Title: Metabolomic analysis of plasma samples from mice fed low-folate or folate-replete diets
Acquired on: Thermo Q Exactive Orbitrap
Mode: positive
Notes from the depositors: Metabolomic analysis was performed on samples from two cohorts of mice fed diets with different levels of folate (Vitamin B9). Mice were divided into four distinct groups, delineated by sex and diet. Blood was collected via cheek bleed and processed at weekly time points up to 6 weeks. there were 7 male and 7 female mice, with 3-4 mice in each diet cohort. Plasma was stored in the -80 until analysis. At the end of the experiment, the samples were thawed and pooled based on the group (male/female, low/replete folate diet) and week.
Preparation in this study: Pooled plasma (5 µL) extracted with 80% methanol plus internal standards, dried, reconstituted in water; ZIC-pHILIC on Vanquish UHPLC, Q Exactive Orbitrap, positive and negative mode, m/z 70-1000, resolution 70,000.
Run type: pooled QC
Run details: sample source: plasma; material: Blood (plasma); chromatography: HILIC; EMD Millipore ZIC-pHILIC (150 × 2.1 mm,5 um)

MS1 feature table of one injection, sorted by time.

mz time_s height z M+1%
500.890 165 4.9e4 - -
406.222 165 4.8e4 - -
127.075 165 4.7e4 - -
71.085 165 4.6e4 - -
256.074 165 4.5e4 - -
186.076 165 4.1e4 - -
151.123 166 6.0e4 - -
202.108 166 5.6e4 - -
196.108 166 4.2e4 - -
84.284 167 6.3e4 - -
202.188 168 6.5e4 - -
258.153 168 6.0e4 - -
145.979 168 5.3e4 - -
133.101 168 5.3e4 - -
898.784 168 5.3e4 - -
238.063 168 4.1e4 - -
202.255 168 4.1e4 - -
253.191 169 3.2e5 - -
226.068 169 2.3e5 - -
212.175 169 1.2e5 - -
208.155 169 1.0e5 - -
202.170 169 9.2e4 - -
85.065 169 5.5e4 - -
513.946 169 5.4e4 - -
324.845 169 5.4e4 - -
134.071 169 5.0e4 - -
146.060 169 3.9e4 - -
89.071 169 3.9e4 - -
130.065 171 1.1e5 - -
175.087 171 7.5e4 - -
254.175 171 4.7e4 - -
153.102 171 4.5e4 - -
901.803 171 4.1e4 - -
117.066 171 4.0e4 - -
212.015 172 1.6e5 - -
245.095 172 8.1e4 - -
190.117 172 6.0e4 - -
203.178 172 5.5e4 - -
295.166 173 5.1e4 - -
538.013 173 4.7e4 - -
370.355 173 4.6e4 - -
159.157 173 4.5e4 - -
438.378 173 4.4e4 - -
153.127 173 4.0e4 - -
181.097 174 9.2e4 - -
358.162 174 4.7e4 - -
198.149 174 4.4e4 - -
157.084 174 4.1e4 - -
266.139 174 4.1e4 - -
300.928 174 4.0e4 - -
202.258 174 3.9e4 - -
251.102 176 9.7e4 - -
318.300 176 5.4e4 - -
206.175 176 4.9e4 - -
87.055 177 6.7e4 - -
185.117 177 5.4e4 - -
184.097 177 5.2e4 - -
156.110 177 4.6e4 - -
115.087 177 4.6e4 - -
848.768 177 4.5e4 - -
182.081 177 3.9e4 - -
251.047 178 8.6e4 - -
147.081 178 5.9e4 - -
293.175 178 4.5e4 - -
390.964 178 3.8e4 - -
135.096 179 7.8e4 - -
135.107 179 6.9e4 - -
116.115 179 6.3e4 - -
216.123 179 6.3e4 - -
395.919 179 5.7e4 - -
402.212 179 5.3e4 - -
232.118 179 5.1e4 - -
235.169 179 4.7e4 - -
251.185 179 4.6e4 - -
90.055 179 4.5e4 - -
287.222 179 4.3e4 - -
277.095 179 4.2e4 - -
102.063 179 4.1e4 - -
144.066 180 1.3e5 - -
218.139 180 1.2e5 - -
235.119 180 1.0e5 - -
170.081 180 6.0e4 - -
95.085 180 6.0e4 - -
124.052 180 5.5e4 - -
140.071 180 5.4e4 - -
225.110 180 5.2e4 - -
234.918 180 5.1e4 - -
280.154 180 5.0e4 - -
196.097 180 3.7e4 - -
400.115 182 1.8e5 - -
127.050 182 1.2e5 - -
180.066 182 6.8e4 - -
107.086 182 6.1e4 - -
167.045 182 5.3e4 - -
71.085 182 4.9e4 - -
438.179 182 4.2e4 - -
432.123 183 1.1e5 - -
177.066 183 7.5e4 - -
402.112 183 6.3e4 - -
237.124 183 6.0e4 - -
275.104 183 4.3e4 - -
190.050 184 3.1e5 - -
136.039 184 2.5e5 - -
118.065 184 1.3e5 - -
252.997 184 7.3e4 - -
278.903 184 4.9e4 - -
448.350 184 4.8e4 - -
253.128 184 4.5e4 - -
199.097 184 4.5e4 - -
205.097 184 4.4e4 - -
300.144 184 4.2e4 - -
186.113 184 3.9e4 - -
247.108 185 3.1e5 1 16
167.093 185 7.0e4 - -
149.096 185 4.5e4 - -
111.117 185 4.4e4 - -
122.096 185 4.3e4 - -
229.097 186 5.5e4 - -
269.090 186 4.5e4 - -
211.097 186 4.4e4 - -
116.017 188 6.3e4 - -
192.087 188 6.1e4 - -
153.102 188 5.1e4 - -
150.058 188 5.0e4 - -
872.768 188 4.8e4 - -
313.143 188 4.6e4 - -
153.091 189 2.4e5 - -
212.177 189 1.6e5 - -
188.071 189 9.5e4 - -
332.185 189 5.0e4 - -
157.170 190 2.9e5 - -
201.102 190 9.7e4 - -
199.108 190 7.3e4 - -
421.200 190 7.0e4 - -
215.103 190 6.1e4 - -
159.157 190 5.4e4 - -
130.123 190 5.0e4 - -
71.085 190 4.6e4 - -
335.158 190 4.6e4 - -
358.162 190 4.0e4 - -
210.110 191 2.9e5 - -
212.081 191 1.6e5 - -
240.123 191 6.1e4 - -
230.118 191 4.4e4 - -
248.164 191 4.3e4 - -
154.086 193 1.2e5 - -
209.154 193 5.7e4 - -
186.113 193 4.8e4 - -
168.077 193 4.3e4 - -
469.938 193 4.1e4 - -
125.096 194 2.5e5 - -
135.081 194 1.4e5 - -
244.154 194 7.9e4 - -
152.107 195 1.6e5 - -
474.893 195 5.7e4 - -
390.964 195 4.1e4 - -
370.186 195 4.0e4 - -
140.107 195 3.9e4 - -
242.223 196 1.7e5 - -
128.071 196 1.4e5 - -
173.081 196 6.5e4 - -
500.890 196 6.1e4 - -
192.888 196 5.8e4 - -
304.248 196 5.2e4 - -
422.184 196 4.4e4 - -
596.878 196 4.4e4 - -
245.113 196 4.0e4 - -
188.092 197 5.4e4 - -
318.170 197 4.9e4 - -
287.221 197 4.8e4 - -
205.108 197 4.4e4 - -
95.086 197 4.1e4 - -
237.123 199 5.4e4 - -
125.116 199 4.9e4 - -
167.045 199 4.9e4 - -
126.055 200 6.7e4 - -
234.918 200 6.2e4 - -
258.153 200 4.4e4 - -
135.107 201 6.4e4 - -
127.075 201 5.0e4 - -
815.696 201 4.6e4 - -
223.096 201 4.4e4 - -
72.044 201 4.2e4 - -
175.148 202 7.7e4 - -
296.150 202 4.4e4 - -
482.405 202 4.1e4 - -
208.127 202 3.9e4 - -
243.134 202 3.9e4 - -
105.074 203 4.2e4 - -
170.081 205 4.8e4 - -
332.186 205 4.2e4 - -
169.072 205 4.0e4 - -
212.012 206 1.4e5 - -
263.102 206 5.4e4 - -
254.175 206 4.6e4 - -
335.158 206 4.0e4 - -
663.453 206 3.9e4 - -
137.106 207 7.3e4 - -
212.897 207 5.4e4 - -
123.081 207 4.6e4 - -
300.928 207 4.5e4 - -
704.577 207 4.0e4 - -
295.166 207 3.8e4 - -
185.092 208 1.5e5 - -
438.379 208 5.3e4 - -
211.144 209 7.2e4 - -
160.133 209 6.9e4 - -
135.107 209 5.6e4 - -
89.079 209 4.8e4 - -
114.128 209 4.7e4 - -
441.297 211 4.8e4 - -
111.117 211 4.8e4 - -
428.275 211 4.7e4 - -
233.092 212 1.1e5 - -
127.039 212 5.7e4 - -
167.070 212 4.5e4 - -
230.118 212 3.8e4 - -
303.903 212 3.7e4 - -
156.063 213 2.2e5 - -
286.103 213 9.8e4 - -
112.051 213 9.6e4 - -
154.061 214 2.6e5 - -
135.117 214 4.8e4 - -
814.628 214 4.0e4 - -
144.976 214 3.9e4 - -
195.077 216 6.6e4 - -
270.315 216 6.5e4 - -
113.133 216 3.9e4 - -
236.916 217 4.1e4 - -
243.207 218 1.2e5 - -
848.767 218 5.9e4 - -
395.919 218 5.6e4 - -
135.097 218 5.4e4 - -
153.102 218 4.4e4 - -
151.061 218 4.0e4 - -
280.121 218 3.7e4 - -
233.158 219 2.3e5 - -
130.032 219 6.3e4 - -
881.753 219 4.7e4 - -
196.170 219 4.1e4 - -
182.093 219 4.0e4 - -
204.123 220 1.2e5 - -
413.137 220 8.0e4 - -
200.165 220 6.8e4 - -
197.154 220 4.7e4 - -
135.061 220 3.8e4 - -
150.091 220 3.8e4 - -
71.086 222 4.7e4 - -
113.060 222 3.9e4 - -
121.040 223 2.5e5 - -
304.248 223 5.7e4 - -
358.162 223 4.8e4 - -
371.101 223 4.6e4 - -
426.884 223 4.5e4 - -
102.063 223 4.0e4 - -
196.108 223 4.0e4 - -
877.802 224 8.3e4 - -
282.279 224 4.5e4 - -
115.087 224 4.4e4 - -
300.144 224 4.2e4 - -
310.114 225 5.9e4 - -
127.112 225 4.5e4 - -
663.453 225 3.8e4 - -
150.113 228 1.5e5 - -
135.106 228 5.9e4 - -
251.185 228 4.3e4 - -
167.093 228 4.2e4 - -
303.903 228 3.8e4 - -
118.123 229 8.9e4 - -
513.945 229 6.3e4 - -
154.097 229 5.9e4 - -
396.168 229 5.8e4 - -
787.665 229 5.3e4 - -
171.101 229 5.1e4 - -
261.160 229 4.4e4 - -
168.066 230 2.9e5 - -
150.055 230 2.3e5 - -
874.784 230 1.1e5 - -
254.175 230 5.2e4 - -
324.845 230 3.9e4 - -
271.075 231 1.1e5 - -
144.102 231 5.1e4 - -
318.170 231 5.1e4 - -
254.140 231 4.9e4 - -
223.064 231 4.1e4 - -
422.184 231 3.9e4 - -
72.081 231 3.8e4 - -
151.097 233 2.0e5 - -
111.092 233 1.5e5 - -
140.082 233 1.5e5 - -
172.072 233 1.3e5 - -
231.134 233 7.0e4 - -
413.266 233 6.1e4 - -
181.086 233 4.5e4 - -
390.964 233 4.4e4 - -
438.378 233 3.9e4 - -
175.098 233 3.8e4 - -
212.081 234 1.6e5 - -
98.984 234 6.1e4 - -
135.097 234 4.7e4 - -
441.297 234 4.1e4 - -
143.154 235 6.4e4 - -
235.169 235 5.2e4 - -
872.768 235 5.2e4 - -
252.159 235 3.7e4 - -
209.102 236 5.6e4 - -
117.066 236 5.2e4 - -
277.095 236 5.0e4 - -
152.107 236 4.5e4 - -
188.092 236 4.2e4 - -
188.071 236 3.7e4 - -
140.082 237 1.2e5 - -
157.105 237 8.7e4 - -
120.066 237 7.6e4 - -
900.799 237 6.6e4 - -
234.134 237 5.0e4 - -
157.085 237 4.1e4 - -
876.799 239 1.3e5 - -
167.045 239 4.7e4 - -
370.186 239 4.6e4 - -
237.170 239 4.0e4 - -
206.081 240 1.4e5 - -
258.153 240 5.4e4 - -
212.060 240 4.2e4 - -
137.046 241 1.3e5 - -
253.093 241 6.1e4 - -
227.200 241 5.0e4 - -
397.915 241 4.7e4 - -
448.350 241 4.5e4 - -
130.065 241 4.0e4 - -
183.113 241 4.0e4 - -
139.075 242 3.1e5 - -
140.082 242 1.9e5 - -
137.082 242 1.5e5 - -
212.013 242 1.4e5 - -
169.061 242 9.1e4 - -
138.091 242 8.9e4 - -
110.096 242 5.7e4 - -
318.939 242 5.6e4 - -
190.117 242 5.2e4 - -
316.069 242 5.0e4 - -
835.603 242 4.9e4 - -
318.300 242 4.9e4 - -
495.935 242 4.9e4 - -
181.086 242 4.8e4 - -
200.128 242 4.3e4 - -
153.127 242 4.0e4 - -
197.129 243 9.3e4 - -
406.202 243 8.4e4 - -
300.928 243 5.1e4 - -
392.960 243 4.8e4 - -
211.097 243 4.8e4 - -
169.072 243 4.0e4 - -
257.981 245 1.4e5 - -
111.081 245 7.0e4 - -
95.085 245 5.2e4 - -
102.063 245 4.6e4 - -
222.113 245 4.2e4 - -
210.899 245 4.1e4 - -
295.166 245 3.9e4 - -
338.161 246 6.0e4 - -
462.146 246 5.7e4 - -
212.076 246 5.1e4 - -
469.938 246 4.8e4 - -
304.248 246 4.2e4 - -
216.124 246 3.9e4 - -
174.113 247 3.1e5 - -
196.094 247 2.0e5 - -
212.179 247 1.4e5 - -
136.076 247 1.2e5 - -
224.092 247 1.0e5 - -
234.185 247 4.8e4 - -
153.102 247 4.6e4 - -
71.085 247 4.3e4 - -
288.144 247 4.2e4 - -
223.064 247 3.7e4 - -
191.093 248 4.6e4 - -
160.133 248 4.2e4 - -
198.149 248 3.7e4 - -
178.086 249 6.3e4 - -
119.082 249 6.3e4 - -
182.081 249 6.0e4 - -
124.112 249 4.5e4 - -
196.108 249 4.3e4 - -
199.097 249 3.8e4 - -
103.087 251 2.9e5 - -
149.082 251 9.1e4 - -
127.106 251 5.1e4 - -
300.144 251 4.3e4 - -
297.144 251 4.2e4 - -
189.123 252 6.0e4 - -
156.110 252 4.6e4 - -
122.096 253 4.0e4 - -
898.783 254 5.3e4 - -
257.113 254 4.9e4 - -
248.151 254 4.4e4 - -
663.453 254 4.1e4 - -
152.107 254 3.9e4 - -
278.903 256 4.8e4 - -
170.081 256 4.7e4 - -
